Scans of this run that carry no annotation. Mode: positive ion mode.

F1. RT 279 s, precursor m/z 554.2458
strong (>30%): 554.242
medium (5-30%): 116.069 267.168 324.165 337.098 338.108 343.157 376.990 419.143 455.248 457.328 457.359 467.225 475.229 484.234 484.274 503.743 520.263 536.237 538.273 551.376 552.250

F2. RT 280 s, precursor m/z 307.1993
strong (>30%): 122.092 136.108 182.115
medium (5-30%): 83.086 95.044 107.067 107.079 109.083 120.081 121.095 122.001 123.099 126.086 133.013 143.081 144.078 147.080 157.022 164.101 184.124 189.132 247.179

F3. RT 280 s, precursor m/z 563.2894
strong (>30%): 181.128 209.128 225.156 253.152 263.138 337.102 560.259
medium (5-30%): 112.077 120.080 137.055 169.133 251.119 282.132 285.123 365.133 394.725 400.223 445.232 466.189 514.272 547.353 561.253

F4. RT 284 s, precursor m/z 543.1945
strong (>30%): 427.213 445.225 463.236 525.183 543.193
medium (5-30%): 116.067 255.204 279.166 296.139 353.245 371.252 409.202 428.217 429.231 446.228 447.237 447.263 464.235 465.240 509.199 526.197 527.207

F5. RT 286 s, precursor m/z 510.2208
strong (>30%): 411.249 412.252 413.263
medium (5-30%): 119.082 355.258 356.266 395.254 414.272 429.260 430.264 431.271
weak (<5%): 120.059 184.071 217.161 238.165 241.190 251.183 267.154 280.223 331.084 337.255 494.209

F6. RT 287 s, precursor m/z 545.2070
strong (>30%): 411.218 429.229 447.240 527.199 545.209
medium (5-30%): 105.028 174.088 315.170 337.103 393.213 412.219 427.215 430.228 445.224 448.244 463.225 465.251 466.254 509.189 525.175 528.198 529.194

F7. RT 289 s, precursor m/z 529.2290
strong (>30%): 377.232 395.240 411.218 413.257 429.228 431.263 493.210 494.208 511.219 512.221
medium (5-30%): 142.935 355.262 393.213 396.248 399.127 432.260 447.242 475.201 495.211 513.219 527.204 529.230

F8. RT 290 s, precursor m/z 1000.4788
strong (>30%): 413.265 414.263
medium (5-30%): 373.272 374.277 391.282 408.308 409.320 431.276 507.278 511.235 803.539 804.545 821.560 901.502 902.507 903.481 1000.479
weak (<5%): 356.255 375.278 432.277 493.223 806.558

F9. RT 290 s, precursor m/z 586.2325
strong (>30%): 355.260 411.219 429.232 447.239 527.196 545.214
medium (5-30%): 223.154 263.138 275.158 373.264 393.217 412.218 429.395 430.224 448.250 464.219 465.262 491.186 509.188 510.196 528.206 546.206

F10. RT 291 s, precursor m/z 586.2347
strong (>30%): 411.222 447.245 465.260 509.188 527.196 528.188
medium (5-30%): 193.162 273.172 337.104 373.266 393.203 409.178 412.219 429.238 465.220 466.265 469.263 485.276 491.174 503.254 545.205 583.212

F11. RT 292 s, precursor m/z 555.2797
strong (>30%): 120.076 162.051 231.111
medium (5-30%): 95.082 116.064 128.082 134.056 135.051 186.139 224.099 235.141 247.145 269.122 275.139 352.110 355.258 455.182 455.323 457.330 513.163 538.312 553.281

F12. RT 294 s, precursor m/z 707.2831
strong (>30%): 365.133
medium (5-30%): 353.242 355.261 366.134 367.143 373.268
weak (<5%): 175.050 180.099 237.144 303.168 343.254 351.167 355.225 374.275 375.263 393.214 395.246 448.301 460.184 513.122 534.195 619.327

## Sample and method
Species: Mus musculus
Acquired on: maXis
Run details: material: feces; strain: C57BL/6NHsd
Project: Letrozole Treated Mice Fecal Metabolome
MassIVE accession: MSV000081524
